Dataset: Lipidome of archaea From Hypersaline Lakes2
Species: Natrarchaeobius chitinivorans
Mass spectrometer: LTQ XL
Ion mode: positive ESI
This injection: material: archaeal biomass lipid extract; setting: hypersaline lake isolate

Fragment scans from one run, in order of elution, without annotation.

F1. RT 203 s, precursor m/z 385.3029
107.0919 999
89.0701 472
153.1550 68
105.1046 44
127.0480 40
99.1335 35
113.1017 34

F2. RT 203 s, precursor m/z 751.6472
385.3639 999
401.2799 252
627.7974 168
471.3022 135
383.3627 129
628.7516 65
402.2848 65
403.1863 56
472.4205 43
467.4683 35

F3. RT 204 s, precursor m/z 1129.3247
429.1965 999
355.1032 875
281.1145 281
430.1666 274
503.1282 222
356.1030 208
341.1420 173
431.1966 115
504.1729 102
267.1374 78
357.1448 69
298.8362 64
325.1071 60
358.9729 58
282.2164 57
342.0921 51
1111.0809 51
284.9849 47
650.8565 43
576.9274 43
268.1210 33
505.2256 32
265.0109 31

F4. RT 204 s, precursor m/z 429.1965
341.0840 999
358.8539 458
342.2191 209
359.8498 105
343.2775 84
357.7780 34

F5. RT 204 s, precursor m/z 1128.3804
429.1827 999
355.1704 861
281.0684 280
503.0828 247
341.1320 238
430.2366 235
356.1945 183
267.0522 94
298.9768 83
325.1479 78
504.1165 69
358.8554 58
577.1640 44
342.0888 43
1111.3002 43
269.1429 43
282.0894 41
251.0910 39
651.0393 35
285.0096 35

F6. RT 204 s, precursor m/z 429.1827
341.1325 999
358.8019 418
342.0536 184
359.9877 75

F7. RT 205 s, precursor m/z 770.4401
385.2782 999
751.5886 508
495.5972 419
523.6219 378
752.6206 253
496.5522 187
551.7067 162
524.6138 153
509.6013 144
750.8160 126
467.5519 112
552.6874 76
753.6495 72
522.8630 56
537.6420 55
579.8038 32

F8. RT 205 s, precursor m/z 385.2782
107.0214 999
89.0469 529
139.1575 82
97.1227 64
167.1388 38
105.0324 36
113.1335 32

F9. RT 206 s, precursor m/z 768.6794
495.5126 999
523.5539 673
751.6926 552
384.2335 522
749.6352 428
467.5521 387
509.5118 348
750.8067 321
551.6133 306
496.5308 272
524.6355 205
521.5678 179
493.5530 155
468.5453 137
385.3273 113
522.7778 110
510.5802 96
537.5654 96
552.5493 90
549.7394 88
748.9717 76
577.6953 72
579.6273 69
550.8755 50
465.5417 42
471.4764 41
401.4805 38
507.5646 35

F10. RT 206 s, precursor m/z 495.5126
257.2801 999
123.0736 941
211.2601 879
493.6007 721
183.1632 540
137.1706 507
155.1600 219
272.2810 211
238.2789 176
165.1942 168
151.0913 158
183.8583 140
124.1057 118
197.1109 112
321.7818 95
212.1351 91
267.2333 86
107.0042 85
112.0754 74
177.1084 73
207.2300 65
225.0346 58
283.3372 57
121.0441 50
179.2307 41
180.2112 39
213.1685 36

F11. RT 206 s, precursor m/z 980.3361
429.1804 999
281.0864 684
503.0461 635
355.1878 466
430.1599 288
341.0811 273
504.0904 245
298.9203 235
356.1625 123
282.0575 122
325.0948 80
962.8845 80
266.9939 73
358.9240 63
415.1519 61
265.1894 56
342.1790 54
221.0835 46
249.0807 44
961.7192 43
964.0104 41
960.8958 39
299.9658 35

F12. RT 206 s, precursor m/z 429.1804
341.0611 999
358.9516 335
342.1814 179
358.3063 103
359.9703 82

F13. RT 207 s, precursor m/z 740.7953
723.5324 999
439.5375 109
523.6266 106
724.5562 56
721.7352 33
551.6882 30

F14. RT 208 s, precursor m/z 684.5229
429.1784 999
430.2029 339
467.4500 335
439.4521 229
411.4172 224
355.1084 204
383.3922 182
341.0029 179
431.1847 98
468.4906 95
523.5799 86
551.5665 83
495.5793 83
356.2172 59
358.9958 50
667.6260 47
579.7319 45
412.3786 43
665.7154 40
384.3993 39
342.1173 39
445.0927 32

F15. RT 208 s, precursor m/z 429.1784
341.0429 999
358.9736 357
342.1818 253
358.3444 92
359.8781 75
343.1844 40

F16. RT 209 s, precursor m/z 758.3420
281.1342 999
503.1154 570
429.1052 490
298.9524 376
504.1282 233
282.1526 195
341.1959 171
430.1498 148
355.2261 145
415.0710 74
283.0716 71
505.2001 71
299.9939 68
431.2780 58
358.8695 57
221.2339 45
740.8873 40
265.2200 37
356.2358 35
342.2511 30

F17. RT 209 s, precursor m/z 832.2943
355.1113 999
356.0981 244
281.1008 210
503.1661 111
429.1536 98
298.9053 73
267.0640 73
285.0200 48
282.1225 48
814.8858 42
341.0206 38
504.1586 38
430.2292 37

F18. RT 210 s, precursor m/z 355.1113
267.0653 999
285.0605 500
268.1830 254
269.1525 191
286.0994 173
339.3245 122
73.0799 31

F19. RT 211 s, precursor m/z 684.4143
429.1711 999
430.2255 336
355.1415 203
383.4544 192
467.5193 187
341.1117 160
411.4704 137
439.5153 132
309.3597 103
667.5491 87
358.8812 66
356.1581 59
495.6057 54
665.4567 54
551.7247 50
523.5919 50
577.6599 38
384.4459 37
445.2373 36
342.1184 34
468.5511 34
666.7723 33
409.4854 33
579.7227 31

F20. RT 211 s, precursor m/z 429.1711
341.0793 999
358.8409 407
342.1016 228
359.9623 109

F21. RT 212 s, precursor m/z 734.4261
717.5837 999
309.2527 152
187.1824 150
531.6719 111
311.2971 110
718.6721 110
227.1528 98
567.4844 84
635.5925 82
715.6100 61
312.3263 60
623.7396 60
499.4687 57
699.6906 57
431.2996 50
625.7689 49
714.7490 45
310.1863 43
271.2814 37
593.5457 35
253.1379 33
217.2559 32
245.2855 31
361.2999 31

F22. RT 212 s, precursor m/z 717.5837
699.8174 999
187.1836 880
531.6585 734
715.8616 733
567.6245 446
227.2005 378
635.6439 328
539.6713 294
621.6697 285
607.7283 269
593.6918 240
431.3690 232
553.5385 223
271.2387 214
499.2115 213
525.5340 207
381.4134 197
313.3546 193
201.1292 182
543.7888 181
535.3669 177
243.2565 174
475.5393 170
660.1661 156
229.2469 150
455.4531 146
579.3637 142
605.4388 139

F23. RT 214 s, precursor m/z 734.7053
717.5731 999
718.6356 189
187.1088 148
623.6866 110
227.1643 106
531.6938 97
567.5881 88
312.3654 85
625.8668 76
635.5473 68
715.6891 63
431.3940 62
499.5391 56
699.8401 50
624.8013 43
457.4024 41
271.3184 41
310.3685 40
177.2021 36
714.7300 34
363.3317 34
217.2433 34
253.2804 33
389.2972 32
285.3314 32
593.5845 32

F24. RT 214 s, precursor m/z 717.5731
531.6246 999
699.7201 854
187.1938 818
539.5335 492
227.1487 464
593.5643 460
581.4593 380
635.4897 362
311.3782 280
567.4602 279
543.5986 276
661.7589 236
457.4743 204
532.6525 200
511.5091 192
313.3374 182
525.3727 181
715.7595 163
363.3000 160
285.3293 158
499.5519 156
553.4048 154
409.4731 150
497.7041 149
291.2648 146
443.4237 140
485.4396 139
257.2182 138

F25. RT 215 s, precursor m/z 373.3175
93.0927 999
183.1504 562
141.1172 505
169.1361 499
155.2012 487
197.1903 473
127.1258 450
281.0892 118
355.4268 58
111.0975 57
167.1145 44
97.0666 42
153.1302 41

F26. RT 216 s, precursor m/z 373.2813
93.0592 999
141.0488 504
183.1266 481
197.1637 426
155.1961 425
113.0448 410
127.1324 391
169.2099 365
211.2213 364
225.1871 290
281.0217 110
111.1311 104
355.1262 83
153.1787 41
125.0964 30

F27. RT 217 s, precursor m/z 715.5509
317.2416 999
359.2701 721
297.3084 558
697.6649 277
225.1081 275
227.2352 273
591.4964 267
295.2426 220
633.5992 210
529.6308 209
523.5534 202
187.1602 198
319.2164 170
541.4401 159
659.5356 157
698.7831 156
311.3894 155
565.5640 153
318.2946 145
339.3275 141
497.4720 135
455.3083 130
579.5773 123
307.2613 120
605.5762 116
469.3786 112
635.6660 111
321.2950 103

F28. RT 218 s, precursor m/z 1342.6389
663.5392 999
1325.6666 999
680.3528 175
607.5173 163
551.4345 92
495.4497 71
676.8607 41
677.8032 32

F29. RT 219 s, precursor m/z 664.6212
607.4493 999
608.3895 458
551.4241 183
609.4279 104
552.3991 89

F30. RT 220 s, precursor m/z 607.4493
551.3731 999
552.3516 365
495.3451 144
496.4234 44

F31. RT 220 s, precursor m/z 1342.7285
663.4709 999
1325.5780 972
680.3452 169
607.4243 168
551.5256 89
495.3376 64

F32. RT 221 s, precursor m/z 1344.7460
663.5928 999
1325.6824 860
1326.6486 553
664.5941 275
680.2972 216
607.5359 183
551.4817 101
495.4632 67
681.3475 61
608.6214 44

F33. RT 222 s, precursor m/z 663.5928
607.4759 999
608.4824 262
551.4794 190
552.4452 43

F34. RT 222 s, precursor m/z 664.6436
607.5405 999
608.4850 351
551.4683 179
609.4822 84
552.3904 61

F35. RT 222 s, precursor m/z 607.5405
551.3749 999
552.3743 380
495.3017 137
496.3086 51

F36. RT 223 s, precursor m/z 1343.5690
663.4873 999
1325.6696 894
680.4398 181
607.4168 157
551.4331 86
1326.6683 63
495.3895 53
679.7278 32

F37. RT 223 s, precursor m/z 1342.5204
1325.7196 999
663.5759 947
680.3209 165
607.5546 138
551.5621 93
495.4305 72

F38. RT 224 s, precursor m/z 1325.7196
663.5473 999
607.4214 352
495.4295 351
551.4609 210
439.3444 35

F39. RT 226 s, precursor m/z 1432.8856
769.8041 999
770.8273 124
471.5578 113
419.5007 48

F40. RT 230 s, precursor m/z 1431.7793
769.8202 999
419.5013 305
489.5829 126
471.5301 102
767.8833 96
1428.8615 60
420.4806 56
490.6664 42

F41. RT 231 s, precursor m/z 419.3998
275.0931 999
127.0953 840
149.0682 540
293.1860 502
121.1365 222
276.1006 167
401.3908 166
294.2485 70
139.1037 54
402.4571 53
167.1752 47
150.1207 44
400.6533 43

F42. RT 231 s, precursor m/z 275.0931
127.1604 999
149.1258 867
85.0656 470
57.0735 40

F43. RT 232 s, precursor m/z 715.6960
227.1455 999
225.0946 927
697.5614 845
187.1586 779
633.4686 610
541.5895 553
565.5756 510
529.6710 483
591.6464 464
605.6501 385
698.5598 384
523.3811 374
265.2085 296
659.6051 295
579.5870 277
455.4223 272
317.3167 271
469.4167 268
407.4959 267
551.6249 259
619.6285 253
699.3986 238
253.2447 231
537.3315 230
267.2461 228
577.6398 228
696.7539 226
530.6574 219

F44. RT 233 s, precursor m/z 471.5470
121.1524 999
469.4109 674
123.1121 421
454.2729 106
305.3327 50

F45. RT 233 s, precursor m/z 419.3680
274.9905 999
127.0763 749
149.0807 474
293.1312 424
121.0497 165
401.4676 142
276.0474 126
85.0720 89
294.2166 47
402.3734 46
167.1133 40
150.0558 39
139.0562 34
399.4612 33

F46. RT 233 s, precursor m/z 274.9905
127.1633 999
149.0611 746

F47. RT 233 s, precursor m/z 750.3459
715.6193 999
716.5839 161
733.6423 145
732.7319 89
731.7916 82
747.6802 57
730.8957 36

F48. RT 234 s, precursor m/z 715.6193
697.6285 999
633.6855 579
227.1407 565
523.4495 561
565.6030 525
541.5928 500
291.2893 447
265.2229 436
631.6285 420
579.5668 418
563.5167 416
293.2421 414
659.6547 414
591.4272 411
497.4130 345
301.3008 314
443.4591 303
375.3901 294
525.3652 281
319.1259 281
647.6057 269
551.5389 266
700.7188 265
251.3024 265
225.2518 258
401.3796 240
619.6006 237
455.2635 232

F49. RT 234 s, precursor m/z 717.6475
715.6672 999
227.1496 643
225.1874 515
187.1113 447
591.4830 277
698.8769 272
317.2636 270
565.5227 268
633.6658 260
255.2473 257
529.5596 228
359.3563 210
319.1265 206
531.6230 205
697.6376 195
699.6977 194
541.5441 194
265.1801 178
579.6679 178
523.5140 173
605.5860 173
634.6081 163
659.6131 158
635.7162 155
592.5729 153
619.5677 150
497.4850 148
321.2514 137

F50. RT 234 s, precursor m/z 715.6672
715.6744 999
541.6849 191
697.4128 154
603.3596 135
381.2557 126
577.4599 115
605.5784 112
619.3940 104
643.6763 99
513.6884 92
461.3849 92
293.3152 89
565.4200 87
385.3568 85
659.8488 75
579.6305 74
159.1551 73
539.7257 71
634.6857 61
403.2404 60
323.3585 59
429.3880 59
211.0708 58
645.8331 56
471.2019 55
534.3480 54
441.3110 53
361.3147 53

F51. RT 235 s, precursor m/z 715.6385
225.2149 999
227.1277 830
697.6087 704
529.5325 697
187.1883 667
317.3547 639
591.4986 625
633.6440 599
541.6207 576
523.4852 487
698.5749 416
565.4362 414
359.3682 354
441.4023 340
605.4780 322
455.4616 317
551.6046 306
579.5312 303
659.6979 298
497.4233 294
619.4806 276
469.5003 255
265.2498 255
293.2070 248
321.3118 245
429.2844 242
443.5183 239
267.2306 230
